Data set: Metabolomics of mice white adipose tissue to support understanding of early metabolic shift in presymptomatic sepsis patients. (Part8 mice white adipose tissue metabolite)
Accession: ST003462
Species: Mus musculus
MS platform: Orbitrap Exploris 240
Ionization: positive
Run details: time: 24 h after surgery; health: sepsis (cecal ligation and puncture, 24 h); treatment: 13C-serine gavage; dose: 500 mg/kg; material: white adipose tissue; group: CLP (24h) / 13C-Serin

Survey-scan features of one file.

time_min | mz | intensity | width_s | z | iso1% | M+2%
12.05 | 163.075 | 6.8e4 | 7 | - | - | -
12.05 | 790.588 | 6.3e4 | 3 | - | - | -
12.06 | 598.452 | 2.6e5 | 9 | 1 | 36 | -
12.06 | 631.392 | 7.5e4 | 12 | - | - | -
12.06 | 123.055 | 6.0e4 | 7 | - | - | -
12.07 | 804.490 | 7.9e4 | 14 | - | - | -
12.07 | 532.710 | 6.0e4 | 8 | - | - | -
12.08 | 554.429 | 2.5e5 | 8 | 1 | 35 | -
12.08 | 503.799 | 7.4e4 | 17 | - | - | -
12.08 | 237.221 | 6.6e4 | 9 | - | - | -
12.08 | 225.185 | 6.4e4 | 5 | - | - | -
12.08 | 528.767 | 6.3e4 | 7 | - | - | -
12.09 | 551.345 | 7.4e4 | 9 | - | - | -
12.09 | 632.277 | 6.1e4 | 4 | - | - | -
12.11 | 115.039 | 1.4e5 | 16 | - | - | -
12.11 | 153.127 | 6.2e4 | 5 | - | - | -
12.12 | 481.817 | 1.2e5 | 116 | - | - | -
12.12 | 746.562 | 9.9e4 | 7 | - | - | -
12.12 | 535.335 | 9.1e4 | 16 | - | - | -
12.12 | 73.969 | 6.1e4 | 11 | - | - | -
12.12 | 193.159 | 6.0e4 | 14 | - | - | -
12.13 | 388.342 | 1.5e5 | 5 | - | - | -
12.13 | 469.329 | 7.1e4 | 21 | - | - | -
12.13 | 244.227 | 6.2e4 | 6 | - | - | -
12.14 | 87.086 | 8.6e4 | 6 | - | - | -
12.14 | 513.416 | 7.7e4 | 26 | - | - | -
12.14 | 148.097 | 6.2e4 | 16 | - | - | -
12.15 | 246.862 | 8.2e4 | 26 | - | - | -
12.15 | 103.075 | 7.8e4 | 43 | - | - | -
12.16 | 510.400 | 2.3e5 | 11 | 1 | 37 | -
12.16 | 702.536 | 1.4e5 | 8 | - | - | -
12.17 | 206.988 | 7.5e4 | 5 | - | - | -
12.17 | 624.236 | 7.3e4 | 12 | - | - | -
12.17 | 199.126 | 7.2e4 | 5 | - | - | -
12.17 | 565.855 | 7.1e4 | 4 | - | - | -
12.17 | 758.569 | 6.0e4 | 6 | - | - | -
12.18 | 480.157 | 8.4e4 | 4 | - | - | -
12.18 | 294.219 | 7.6e4 | 3 | - | - | -
12.19 | 199.133 | 7.6e4 | 46 | - | - | -
12.19 | 481.890 | 7.5e4 | 25 | - | - | -
12.19 | 337.932 | 7.1e4 | 13 | - | - | -
12.19 | 343.296 | 6.8e4 | 11 | - | - | -
12.19 | 670.233 | 6.7e4 | 5 | - | - | -
12.20 | 658.510 | 2.1e5 | 7 | 1 | 36 | -
12.20 | 445.288 | 9.5e4 | 16 | - | - | -
12.20 | 730.531 | 7.6e4 | 7 | - | - | -
12.20 | 564.359 | 7.5e4 | 15 | - | - | -
12.20 | 213.185 | 6.6e4 | 18 | - | - | -
12.22 | 267.230 | 8.4e4 | 18 | - | - | -
12.22 | 432.368 | 6.3e4 | 3 | - | - | -
12.23 | 344.316 | 1.7e5 | 5 | - | - | -
12.23 | 158.118 | 6.8e4 | 7 | - | - | -
12.23 | 143.107 | 6.5e4 | 3 | - | - | -
12.24 | 466.374 | 1.8e5 | 11 | - | - | -
12.24 | 106.086 | 6.4e4 | 9 | - | - | -
12.24 | 253.180 | 6.3e4 | 5 | - | - | -
12.25 | 614.484 | 2.4e5 | 7 | - | - | -
12.25 | 744.453 | 6.1e4 | 3 | - | - | -
12.25 | 402.358 | 6.0e4 | 5 | - | - | -
12.26 | 297.279 | 1.8e5 | 8 | - | - | -
12.26 | 601.375 | 9.4e4 | 9 | - | - | -
12.26 | 193.159 | 7.7e4 | 5 | - | - | -
12.26 | 163.075 | 7.6e4 | 35 | - | - | -
12.26 | 144.102 | 6.2e4 | 5 | - | - | -
12.26 | 225.185 | 6.0e4 | 13 | - | - | -
12.27 | 253.142 | 7.3e4 | 35 | - | - | -
12.27 | 267.268 | 6.4e4 | 13 | - | - | -
12.27 | 135.102 | 6.3e4 | 14 | - | - | -
12.28 | 115.039 | 1.5e5 | 15 | - | - | -
12.28 | 513.322 | 1.1e5 | 49 | - | - | -
12.28 | 148.973 | 6.8e4 | 4 | - | - | -
12.28 | 237.221 | 6.5e4 | 7 | - | - | -
12.28 | 719.703 | 6.2e4 | 6 | - | - | -
12.28 | 200.164 | 6.2e4 | 6 | - | - | -
12.29 | 570.458 | 2.5e5 | 7 | 1 | 31 | -
12.29 | 319.284 | 7.9e4 | 7 | - | - | -
12.29 | 143.070 | 7.7e4 | 34 | - | - | -
12.29 | 565.855 | 6.1e4 | 3 | - | - | -
12.31 | 337.272 | 9.4e4 | 43 | - | - | -
12.31 | 287.258 | 7.8e4 | 8 | - | - | -
12.31 | 168.102 | 6.8e4 | 7 | - | - | -
12.31 | 297.242 | 6.7e4 | 13 | - | - | -
12.31 | 142.086 | 6.5e4 | 7 | - | - | -
12.31 | 119.086 | 6.4e4 | 16 | - | - | -
12.31 | 306.300 | 6.4e4 | 3 | - | - | -
12.31 | 380.337 | 6.3e4 | 6 | - | - | -
12.31 | 244.227 | 6.2e4 | 11 | - | - | -
12.32 | 642.478 | 1.9e5 | 9 | 1 | 39 | -
12.32 | 551.345 | 7.8e4 | 16 | - | - | -
12.32 | 127.075 | 6.9e4 | 45 | - | - | -
12.32 | 521.773 | 6.8e4 | 40 | - | - | -
12.32 | 304.942 | 6.7e4 | 7 | - | - | -
12.34 | 808.577 | 7.0e4 | 18 | - | - | -
12.34 | 125.032 | 6.8e4 | 9 | - | - | -
12.34 | 365.303 | 6.7e4 | 21 | - | - | -
12.35 | 526.431 | 2.4e5 | 9 | 1 | 33 | -
12.35 | 422.348 | 1.0e5 | 15 | - | - | -
12.35 | 350.947 | 9.7e4 | 122 | - | - | -
12.35 | 474.415 | 9.0e4 | 35 | - | - | -
12.35 | 452.395 | 6.1e4 | 4 | - | - | -
12.36 | 503.887 | 7.9e4 | 9 | - | - | -
12.36 | 483.408 | 7.6e4 | 7 | - | - | -
12.36 | 190.988 | 7.1e4 | 7 | - | - | -
12.36 | 129.048 | 6.9e4 | 16 | - | - | -
12.37 | 230.183 | 6.2e4 | 11 | - | - | -
12.37 | 70.073 | 6.1e4 | 33 | - | - | -
12.38 | 431.778 | 7.7e4 | 8 | - | - | -
12.38 | 579.362 | 6.8e4 | 21 | - | - | -
12.38 | 155.047 | 6.4e4 | 9 | - | - | -
12.38 | 241.180 | 6.3e4 | 5 | - | - | -
12.38 | 237.221 | 6.1e4 | 7 | - | - | -
12.38 | 684.203 | 5.9e4 | 9 | - | - | -
12.39 | 482.405 | 2.5e5 | 7 | - | - | -
12.39 | 598.452 | 2.5e5 | 8 | 1 | 34 | -
12.39 | 114.066 | 6.5e4 | 14 | - | - | -
12.40 | 385.379 | 2.3e5 | 6 | - | - | -
12.40 | 619.527 | 8.1e4 | 69 | - | - | -
12.40 | 206.988 | 6.9e4 | 11 | - | - | -
12.40 | 152.969 | 6.8e4 | 12 | - | - | -
12.40 | 511.327 | 6.4e4 | 10 | - | - | -
12.41 | 313.274 | 6.9e5 | 7 | 1 | 19 | -
12.41 | 289.274 | 2.8e5 | 11 | - | - | -
12.41 | 438.379 | 2.6e5 | 7 | - | - | -
12.41 | 309.240 | 1.0e5 | 31 | - | - | -
12.41 | 306.300 | 8.3e4 | 3 | - | - | -
12.41 | 415.211 | 6.8e4 | 4 | - | - | -
12.41 | 402.358 | 6.2e4 | 10 | - | - | -
12.41 | 804.489 | 6.1e4 | 14 | - | - | -
12.42 | 439.379 | 2.2e5 | 26 | 1 | 31 | -
12.42 | 326.147 | 6.5e4 | 16 | - | - | -
12.42 | 239.237 | 6.3e4 | 5 | - | - | -
12.42 | 257.247 | 6.2e4 | 13 | - | - | -
12.43 | 479.371 | 3.2e5 | 36 | 1 | 34 | -
12.43 | 369.240 | 1.5e5 | 5 | - | - | -
12.43 | 377.326 | 8.6e4 | 8 | - | - | -
12.43 | 397.272 | 7.0e4 | 8 | - | - | -
12.43 | 153.127 | 6.2e4 | 4 | - | - | -
12.45 | 427.303 | 2.1e5 | 8 | - | - | -
12.46 | 394.353 | 2.1e5 | 9 | - | - | -
12.46 | 554.429 | 2.1e5 | 7 | - | - | -
12.46 | 150.112 | 6.8e4 | 12 | - | - | -
12.46 | 387.310 | 6.6e4 | 5 | - | - | -
12.47 | 350.327 | 1.7e5 | 10 | - | - | -
12.47 | 207.159 | 8.5e4 | 26 | - | - | -
12.47 | 469.296 | 8.0e4 | 5 | - | - | -
12.47 | 158.962 | 6.6e4 | 5 | - | - | -
12.47 | 305.247 | 6.4e4 | 4 | - | - | -
12.47 | 287.269 | 6.4e4 | 11 | - | - | -
12.47 | 288.290 | 6.4e4 | 7 | - | - | -
12.49 | 333.300 | 2.5e5 | 11 | - | - | -
12.49 | 348.275 | 2.4e5 | 5 | - | - | -
12.49 | 434.852 | 7.8e4 | 12 | - | - | -
12.49 | 144.102 | 6.3e4 | 7 | - | - | -
12.50 | 136.990 | 7.8e4 | 47 | - | - | -
12.50 | 131.070 | 7.2e4 | 29 | - | - | -
12.50 | 143.107 | 6.8e4 | 9 | - | - | -
12.50 | 88.022 | 6.7e4 | 13 | - | - | -
12.50 | 195.101 | 6.5e4 | 15 | - | - | -
12.51 | 115.039 | 1.3e5 | 8 | - | - | -
12.51 | 343.296 | 8.0e4 | 7 | - | - | -
12.51 | 325.199 | 7.9e4 | 49 | - | - | -
12.51 | 624.237 | 7.6e4 | 36 | - | - | -
12.51 | 543.842 | 6.8e4 | 6 | - | - | -
12.52 | 617.384 | 6.9e4 | 9 | - | - | -
12.52 | 73.969 | 6.1e4 | 5 | - | - | -
12.53 | 246.178 | 8.3e4 | 43 | - | - | -
12.53 | 187.133 | 7.7e4 | 14 | - | - | -
12.53 | 103.050 | 7.2e4 | 60 | - | - | -
12.53 | 565.855 | 7.1e4 | 11 | - | - | -
12.53 | 244.227 | 7.0e4 | 18 | - | - | -
12.53 | 113.096 | 6.7e4 | 22 | - | - | -
12.53 | 246.862 | 6.4e4 | 4 | - | - | -
12.54 | 291.195 | 7.1e4 | 30 | - | - | -
12.54 | 297.082 | 6.4e4 | 4 | - | - | -
12.54 | 431.777 | 6.3e4 | 11 | - | - | -
12.54 | 215.126 | 6.1e4 | 10 | - | - | -
12.55 | 172.170 | 6.4e4 | 17 | - | - | -
12.57 | 573.358 | 7.7e4 | 9 | - | - | -
12.57 | 380.337 | 7.1e4 | 17 | - | - | -
12.57 | 278.246 | 6.5e4 | 3 | - | - | -
12.58 | 760.578 | 8.5e4 | 9 | - | - | -
12.58 | 253.180 | 8.3e4 | 39 | - | - | -
12.58 | 193.970 | 8.1e4 | 46 | - | - | -
12.58 | 331.889 | 7.5e4 | 34 | - | - | -
12.58 | 337.272 | 6.5e4 | 28 | - | - | -
12.59 | 213.160 | 8.0e4 | 175 | - | - | -
12.59 | 503.799 | 7.4e4 | 45 | - | - | -
12.59 | 701.410 | 7.3e4 | 24 | - | - | -
12.60 | 466.374 | 1.2e5 | 9 | - | - | -
12.60 | 717.555 | 6.1e4 | 3 | - | - | -
12.61 | 546.488 | 8.8e4 | 28 | - | - | -
12.61 | 489.314 | 8.1e4 | 9 | - | - | -
12.61 | 144.983 | 7.4e4 | 23 | - | - | -
12.61 | 177.956 | 7.1e4 | 23 | - | - | -
12.61 | 422.311 | 7.1e4 | 19 | - | - | -
12.61 | 257.247 | 6.5e4 | 13 | - | - | -
12.61 | 229.143 | 6.5e4 | 20 | - | - | -
12.62 | 200.165 | 9.1e4 | 17 | - | - | -
12.62 | 517.778 | 8.7e4 | 96 | - | - | -
12.62 | 181.987 | 7.2e4 | 22 | - | - | -
